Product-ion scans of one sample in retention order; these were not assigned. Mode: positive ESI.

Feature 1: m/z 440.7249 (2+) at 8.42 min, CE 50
Dominant (> 70 %)	228.4094
Minor (10–30 %)	98.4268 / 195.6474 / 198.8635 / 245.1126 / 577.6147

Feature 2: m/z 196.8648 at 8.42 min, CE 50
Dominant (> 70 %)	80.9477
Trace (≤ 10 %)	55.6660 / 58.2177 / 73.2653 / 98.0597 / 170.4792

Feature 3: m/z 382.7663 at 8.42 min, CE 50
Dominant (> 70 %)	80.9476
Major (30–70 %)	228.4018
Minor (10–30 %)	82.9449 / 228.4347
Trace (≤ 10 %)	54.6466 / 58.7399 / 66.4854 / 88.1641 / 102.6589 / 121.2749

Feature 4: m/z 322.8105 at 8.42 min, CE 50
Dominant (> 70 %)	80.9478 / 228.4229
Minor (10–30 %)	60.2688 / 149.2711 / 164.6673 / 226.7138 / 243.9893

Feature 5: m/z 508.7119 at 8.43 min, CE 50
Dominant (> 70 %)	80.9478 / 228.4267
Minor (10–30 %)	80.3012 / 82.9447 / 250.0611
Trace (≤ 10 %)	70.7942 / 240.6774

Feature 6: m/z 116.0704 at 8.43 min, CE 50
Dominant (> 70 %)	70.0650
Minor (10–30 %)	116.0704

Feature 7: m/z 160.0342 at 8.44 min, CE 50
Dominant (> 70 %)	160.0345
Minor (10–30 %)	44.8092 / 53.8943 / 68.6804 / 73.9974 / 108.1998

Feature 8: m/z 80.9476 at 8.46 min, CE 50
Dominant (> 70 %)	80.9477
Trace (≤ 10 %)	42.2970 / 65.9827 / 75.8708

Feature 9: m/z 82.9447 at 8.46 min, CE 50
Dominant (> 70 %)	82.9448
Trace (≤ 10 %)	42.0339 / 49.9889

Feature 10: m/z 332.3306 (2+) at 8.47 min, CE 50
Dominant (> 70 %)	91.0541
Major (30–70 %)	332.3308
Minor (10–30 %)	240.2682
Trace (≤ 10 %)	85.2678 / 94.8563 / 190.6022 / 228.4029 / 228.4350 / 382.6474 / 476.4242

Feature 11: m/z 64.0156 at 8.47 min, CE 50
Dominant (> 70 %)	49.3018 / 50.7080 / 53.4372 / 59.0641

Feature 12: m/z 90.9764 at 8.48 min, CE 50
Dominant (> 70 %)	41.6690 / 58.5064 / 64.4226 / 66.1006 / 90.9765
Major (30–70 %)	62.1903

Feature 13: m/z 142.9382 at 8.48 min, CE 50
Dominant (> 70 %)	41.1316 / 47.7482 / 51.3494 / 52.0378 / 56.0352 / 64.2926 / 91.1159

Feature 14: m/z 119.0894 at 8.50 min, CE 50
Dominant (> 70 %)	73.0840
Minor (10–30 %)	72.0809 / 91.0543 / 103.0546

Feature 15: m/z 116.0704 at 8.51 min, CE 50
Dominant (> 70 %)	70.0650
Minor (10–30 %)	116.0704

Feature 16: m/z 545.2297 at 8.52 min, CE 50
Dominant (> 70 %)	545.2275
Major (30–70 %)	406.2053
Minor (10–30 %)	66.0190 / 247.1031 / 293.1223

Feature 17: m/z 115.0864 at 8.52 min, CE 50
Dominant (> 70 %)	70.0650
Trace (≤ 10 %)	115.0862

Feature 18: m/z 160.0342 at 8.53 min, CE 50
Dominant (> 70 %)	94.7396 / 160.0348
Major (30–70 %)	41.6968 / 46.6894 / 53.2351 / 62.3383 / 108.0840

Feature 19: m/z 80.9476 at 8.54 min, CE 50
Dominant (> 70 %)	80.9478
Minor (10–30 %)	51.6863 / 59.5219

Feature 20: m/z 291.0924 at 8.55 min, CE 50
Dominant (> 70 %)	178.0585
Major (30–70 %)	176.0654
Minor (10–30 %)	98.0962 / 154.0838
Trace (≤ 10 %)	51.9427 / 62.9815 / 110.0711 / 132.0535 / 133.0369 / 164.9211

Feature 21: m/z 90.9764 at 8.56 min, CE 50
Dominant (> 70 %)	43.7648 / 45.7404 / 75.4569 / 77.9465

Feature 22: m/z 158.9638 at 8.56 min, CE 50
Dominant (> 70 %)	90.9768
Major (30–70 %)	143.9666
Minor (10–30 %)	43.3836 / 46.6197 / 64.8285 / 82.7421 / 134.7430

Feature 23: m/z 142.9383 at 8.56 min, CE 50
Dominant (> 70 %)	86.0965
Major (30–70 %)	54.4605 / 72.0805 / 74.9976 / 78.5228

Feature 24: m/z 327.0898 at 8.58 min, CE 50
Dominant (> 70 %)	62.9816 / 327.0901
Major (30–70 %)	309.0817
Minor (10–30 %)	187.8633 / 226.0737

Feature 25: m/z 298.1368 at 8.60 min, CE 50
Dominant (> 70 %)	298.1392
Minor (10–30 %)	87.8916 / 98.0213 / 268.1270

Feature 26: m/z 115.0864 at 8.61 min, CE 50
Dominant (> 70 %)	70.0650
Trace (≤ 10 %)	97.0762 / 115.0866

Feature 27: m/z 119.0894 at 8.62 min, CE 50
Dominant (> 70 %)	73.0840
Major (30–70 %)	72.0809
Minor (10–30 %)	83.0213 / 103.0539

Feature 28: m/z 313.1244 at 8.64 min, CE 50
Dominant (> 70 %)	313.1229
Major (30–70 %)	62.9818
Minor (10–30 %)	56.8905 / 232.0797 / 272.7535

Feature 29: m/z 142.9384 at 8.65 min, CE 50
Dominant (> 70 %)	72.0808
Major (30–70 %)	43.9856 / 59.0731 / 86.0965

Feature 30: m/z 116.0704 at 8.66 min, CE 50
Dominant (> 70 %)	70.0650
Minor (10–30 %)	116.0704

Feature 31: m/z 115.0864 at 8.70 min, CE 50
Dominant (> 70 %)	70.0650
Trace (≤ 10 %)	97.0759 / 115.0860

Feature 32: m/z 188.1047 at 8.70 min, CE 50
Dominant (> 70 %)	70.0650 / 71.0683

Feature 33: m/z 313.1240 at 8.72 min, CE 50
Dominant (> 70 %)	313.1230
Major (30–70 %)	165.0995
Minor (10–30 %)	62.9817

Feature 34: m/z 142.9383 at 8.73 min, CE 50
Dominant (> 70 %)	86.0966
Major (30–70 %)	44.0493 / 69.0598 / 95.1133 / 107.9153

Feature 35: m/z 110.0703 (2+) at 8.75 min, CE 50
Dominant (> 70 %)	110.0711
Major (30–70 %)	83.0603 / 93.0445
Trace (≤ 10 %)	56.0493 / 58.1148 / 80.7032 / 86.5028 / 119.7722 / 210.1073

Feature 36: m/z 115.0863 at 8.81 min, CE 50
Dominant (> 70 %)	70.0650
Trace (≤ 10 %)	115.0867

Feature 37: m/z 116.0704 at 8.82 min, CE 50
Dominant (> 70 %)	70.0650
Minor (10–30 %)	116.0704

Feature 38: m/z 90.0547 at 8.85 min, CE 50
Dominant (> 70 %)	44.0494
Trace (≤ 10 %)	90.0547

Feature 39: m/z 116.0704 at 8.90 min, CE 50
Dominant (> 70 %)	70.0650
Minor (10–30 %)	116.0704

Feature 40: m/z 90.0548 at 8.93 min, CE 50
Dominant (> 70 %)	44.0494
Trace (≤ 10 %)	90.0548

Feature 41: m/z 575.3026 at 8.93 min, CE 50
Dominant (> 70 %)	228.4036
Major (30–70 %)	70.0652 / 228.4353
Minor (10–30 %)	73.4628 / 112.6157 / 146.1960

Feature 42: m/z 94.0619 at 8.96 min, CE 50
Dominant (> 70 %)	47.0531
Trace (≤ 10 %)	42.7268 / 52.7439 / 63.8389 / 68.4585 / 74.1292

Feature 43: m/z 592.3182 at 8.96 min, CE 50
Dominant (> 70 %)	86.0965
Major (30–70 %)	70.0651 / 107.9272 / 144.8557 / 157.1347 / 219.9523

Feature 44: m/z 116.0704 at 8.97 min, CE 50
Dominant (> 70 %)	70.0650
Minor (10–30 %)	116.0704

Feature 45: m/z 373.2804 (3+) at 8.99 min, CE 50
Dominant (> 70 %)	129.1021
Minor (10–30 %)	197.1651 / 228.4166 / 260.1957
Trace (≤ 10 %)	130.0860 / 147.1124 / 177.3912 / 242.1856 / 373.2787 / 635.6641

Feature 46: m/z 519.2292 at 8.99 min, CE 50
Dominant (> 70 %)	228.4113
Minor (10–30 %)	79.7249 / 83.2880 / 84.4606 / 85.7821 / 86.0964 / 91.7529 / 120.8189

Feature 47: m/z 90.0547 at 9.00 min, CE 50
Dominant (> 70 %)	44.0494
Trace (≤ 10 %)	90.0548

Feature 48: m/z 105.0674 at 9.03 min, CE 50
Dominant (> 70 %)	57.0527
Major (30–70 %)	56.0494
Trace (≤ 10 %)	58.0367 / 75.0634

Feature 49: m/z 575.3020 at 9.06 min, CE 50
Dominant (> 70 %)	228.4255
Major (30–70 %)	70.0650
Minor (10–30 %)	72.8410 / 88.9929 / 187.1066 / 228.3950

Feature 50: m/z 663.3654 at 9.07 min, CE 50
Dominant (> 70 %)	403.2270
Minor (10–30 %)	122.1031 / 283.1262 / 586.6079

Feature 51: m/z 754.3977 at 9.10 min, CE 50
Dominant (> 70 %)	228.4028 / 228.4356

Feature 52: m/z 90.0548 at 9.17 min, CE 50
Dominant (> 70 %)	44.0494
Trace (≤ 10 %)	90.0548

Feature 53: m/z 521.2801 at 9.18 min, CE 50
Dominant (> 70 %)	228.4176
Major (30–70 %)	86.0965
Minor (10–30 %)	70.0650
Trace (≤ 10 %)	60.4681 / 81.4389 / 116.3027 / 450.6955

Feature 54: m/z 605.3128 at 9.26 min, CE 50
Dominant (> 70 %)	228.4097
Minor (10–30 %)	65.8364 / 70.0650 / 78.1532 / 86.0967 / 192.7615

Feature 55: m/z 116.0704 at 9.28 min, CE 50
Dominant (> 70 %)	70.0650
Minor (10–30 %)	116.0704

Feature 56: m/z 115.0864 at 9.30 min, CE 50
Dominant (> 70 %)	70.0650
Trace (≤ 10 %)	97.0754 / 115.0862

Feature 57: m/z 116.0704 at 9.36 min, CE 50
Dominant (> 70 %)	70.0650
Minor (10–30 %)	116.0704

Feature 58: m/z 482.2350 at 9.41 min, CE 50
Dominant (> 70 %)	115.1418 / 226.8341 / 290.1399 / 312.1482

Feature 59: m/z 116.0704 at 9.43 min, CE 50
Dominant (> 70 %)	70.0650
Minor (10–30 %)	116.0705

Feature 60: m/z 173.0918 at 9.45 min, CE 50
Dominant (> 70 %)	70.0650
Trace (≤ 10 %)	173.0919

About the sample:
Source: Escherichia coli
Instrument: Thermo Orbitrap Exploris 240
Sample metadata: treatment: untreated growth control; strain: clinical isolate; material: culture supernatant; time: 4 h
Title: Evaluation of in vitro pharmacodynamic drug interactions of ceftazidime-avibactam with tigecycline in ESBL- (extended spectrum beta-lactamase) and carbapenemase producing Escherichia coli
